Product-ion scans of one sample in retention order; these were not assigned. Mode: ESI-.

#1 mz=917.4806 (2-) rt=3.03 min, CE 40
126.0562   56; 138.0559   30; 142.0507   48; 150.0558   21; 154.0510   51; 168.0666   28; 290.0883   212; 291.0908   26; 917.4802   999; 1544.8774   31

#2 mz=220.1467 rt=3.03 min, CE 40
55.0438   11; 88.0401   48; 89.0435   15; 90.0448   13; 91.0221   11; 146.0823   15; 148.0531   58; 148.0862   34; 205.1234   316; 220.1467   999

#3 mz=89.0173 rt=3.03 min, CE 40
71.0138   999; 76.7748   277; 87.0088   686

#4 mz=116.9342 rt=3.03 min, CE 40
99.9258   999

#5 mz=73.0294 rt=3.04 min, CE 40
72.9931   33; 73.0295   999

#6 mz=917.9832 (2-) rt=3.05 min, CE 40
126.0561   58; 138.0558   32; 142.0511   49; 154.0506   50; 168.0658   20; 170.0453   20; 290.0885   209; 291.0922   30; 917.9813   999; 1545.8762   21

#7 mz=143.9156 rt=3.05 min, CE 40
99.9258   999; 100.9259   34; 143.9159   102

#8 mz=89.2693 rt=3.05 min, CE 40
71.0136   999; 87.0091   731

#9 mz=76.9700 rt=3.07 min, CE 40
59.9670   23; 59.9851   33; 61.9638   10; 76.9700   999

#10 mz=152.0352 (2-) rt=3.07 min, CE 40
74.0248   108; 80.9646   25; 122.0374   269; 128.0349   21; 135.0323   20; 137.0198   64; 152.0349   999; 231.4074   18; 231.4308   23; 295.4498   17

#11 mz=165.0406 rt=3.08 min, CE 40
74.9907   64; 79.9574   999; 80.9652   80; 93.0012   36; 106.9808   66; 121.0296   286; 124.0070   33; 147.8928   57; 149.0095   703; 165.0414   147

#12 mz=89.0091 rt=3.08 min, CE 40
57.9385   655; 71.0137   999; 87.0085   835

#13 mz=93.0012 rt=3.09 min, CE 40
65.0396   239; 73.0116   384; 74.9908   999; 76.9876   742; 93.0016   451

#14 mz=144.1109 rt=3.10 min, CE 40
83.0503   43; 99.9258   999; 100.9257   81; 101.0603   51; 144.1112   435

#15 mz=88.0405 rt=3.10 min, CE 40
70.9713   109; 71.0136   356; 88.0403   999

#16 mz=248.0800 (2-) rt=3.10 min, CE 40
79.9572   68; 132.1201   35; 134.0466   43; 144.5541   36; 176.9943   116; 184.0017   755; 184.5044   131; 191.0110   42; 221.9871   35; 248.0802   999

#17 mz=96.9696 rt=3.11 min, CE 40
76.9700   40; 78.9589   999; 78.9667   390; 96.9694   172

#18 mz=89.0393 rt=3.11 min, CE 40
273.4036   657; 364.5118   804; 472.5273   852; 497.1058   655; 618.5159   830; 999.0641   999; 1364.3049   736; 2619.2053   905

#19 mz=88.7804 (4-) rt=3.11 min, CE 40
51.5391   257; 54.4976   269; 70.3229   297; 71.0137   999; 82.8201   292; 85.4659   267; 87.0088   580; 97.9257   339; 187.9248   329; 285.3288   369

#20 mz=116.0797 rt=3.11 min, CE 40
99.9258   999

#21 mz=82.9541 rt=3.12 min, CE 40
55.0186   24; 58.9837   6; 66.9591   43; 82.9541   999

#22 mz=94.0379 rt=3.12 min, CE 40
66.0348   92; 75.9900   30; 76.9700   821; 94.0378   999

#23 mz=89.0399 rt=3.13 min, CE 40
71.0137   999; 87.0087   590

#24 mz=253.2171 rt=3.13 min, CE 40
82.8677   34; 88.4596   30; 233.3373   47; 253.2174   999

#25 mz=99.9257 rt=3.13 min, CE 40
58.0297   151; 99.9258   999

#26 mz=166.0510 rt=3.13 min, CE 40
79.9573   629; 80.9651   47; 106.9808   41; 166.0542   999

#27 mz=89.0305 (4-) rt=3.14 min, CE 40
56.5588   389; 71.0137   999; 87.0086   914; 127.0407   471; 316.2610   443

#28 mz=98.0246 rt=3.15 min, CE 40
62.3435   25; 67.0128   23; 82.5120   23; 98.0247   999

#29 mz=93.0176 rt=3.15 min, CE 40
65.0395   374; 73.0114   417; 74.9907   999; 76.9875   624

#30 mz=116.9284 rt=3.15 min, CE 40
100.9258   999

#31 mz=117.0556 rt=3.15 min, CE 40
99.9258   999

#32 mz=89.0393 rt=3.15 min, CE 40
58.4662   237; 71.0138   999; 87.0085   282

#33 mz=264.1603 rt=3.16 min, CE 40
52.0142   46; 78.9585   53; 80.9747   257; 98.9390   48; 114.9339   96; 127.0920   55; 178.0509   716; 179.0583   83; 192.0661   75; 264.1607   999

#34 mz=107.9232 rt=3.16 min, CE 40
66.0347   39; 79.9858   40; 98.0265   41; 99.9258   999; 100.9260   98

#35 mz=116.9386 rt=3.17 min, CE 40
99.9257   999

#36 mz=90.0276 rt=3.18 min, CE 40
88.0121   35; 90.0277   999

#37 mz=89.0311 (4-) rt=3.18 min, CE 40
56.6272   300; 67.7284   343; 71.0137   999; 74.1724   359; 74.2878   380; 87.0087   566; 201.1819   335; 233.6004   389; 238.9423   360

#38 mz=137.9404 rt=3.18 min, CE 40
91.0188   30; 92.0266   33; 108.0216   999; 111.9375   572; 137.9405   282

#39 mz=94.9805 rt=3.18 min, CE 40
77.9696   999; 78.9589   40

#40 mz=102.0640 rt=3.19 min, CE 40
59.0135   381; 62.9017   83; 73.0294   926; 102.0639   999

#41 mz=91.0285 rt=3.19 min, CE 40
59.9671   54; 74.9907   999; 91.0288   116

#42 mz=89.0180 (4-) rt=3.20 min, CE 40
58.7544   298; 71.0138   999; 87.0087   684; 105.8800   370; 107.3459   378; 169.9107   356; 291.2981   367

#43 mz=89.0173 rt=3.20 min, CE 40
61.5770   364; 71.0137   999; 87.0087   830

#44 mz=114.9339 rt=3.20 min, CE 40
71.0136   13; 71.0500   35; 97.9312   184; 114.9343   999

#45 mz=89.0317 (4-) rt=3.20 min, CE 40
71.0138   999; 87.0088   878

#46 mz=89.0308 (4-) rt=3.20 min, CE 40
71.0138   999; 87.0088   860

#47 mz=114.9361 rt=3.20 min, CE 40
71.0135   16; 71.0502   46; 97.9312   187; 114.9343   999

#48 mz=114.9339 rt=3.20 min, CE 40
71.0137   13; 71.0502   44; 97.9312   200; 114.9344   999

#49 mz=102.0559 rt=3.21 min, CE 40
59.0134   86; 73.0294   626; 102.0557   999

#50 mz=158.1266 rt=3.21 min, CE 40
78.9587   36; 97.0658   24; 115.0760   30; 141.8904   32; 158.1266   999

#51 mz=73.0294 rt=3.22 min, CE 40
71.0140   8; 73.0294   999

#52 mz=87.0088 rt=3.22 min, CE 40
78.9588   292; 87.0087   999

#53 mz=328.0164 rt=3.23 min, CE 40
116.9284   999

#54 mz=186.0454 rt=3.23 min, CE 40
71.0138   29; 114.0243   654; 115.0208   168; 121.0514   20; 186.0455   999

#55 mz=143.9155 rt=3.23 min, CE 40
99.9258   999; 143.9160   83

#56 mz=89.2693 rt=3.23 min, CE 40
55.2470   395; 71.0139   980; 74.4899   416; 87.0087   999

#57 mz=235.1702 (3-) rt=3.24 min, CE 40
99.0087   30; 177.0918   33; 178.0998   45; 190.8491   108; 220.1470   999; 235.1707   119

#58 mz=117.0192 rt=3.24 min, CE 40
99.9258   999

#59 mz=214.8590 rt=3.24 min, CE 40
74.0249   36; 97.9313   40; 114.9340   386; 116.9284   423; 126.9298   352; 129.0671   48; 142.9244   127; 158.9201   31; 197.8567   999; 214.8595   795

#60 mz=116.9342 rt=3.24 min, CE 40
99.9257   999

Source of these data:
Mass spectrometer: Thermo Q Exactive HF-X Orbitrap
Method: data-dependent MS/MS, negative mode
Run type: pooled QC
This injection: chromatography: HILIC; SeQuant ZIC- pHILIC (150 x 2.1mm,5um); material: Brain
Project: Balancing brain metabolic states during sickness and recovery sleep
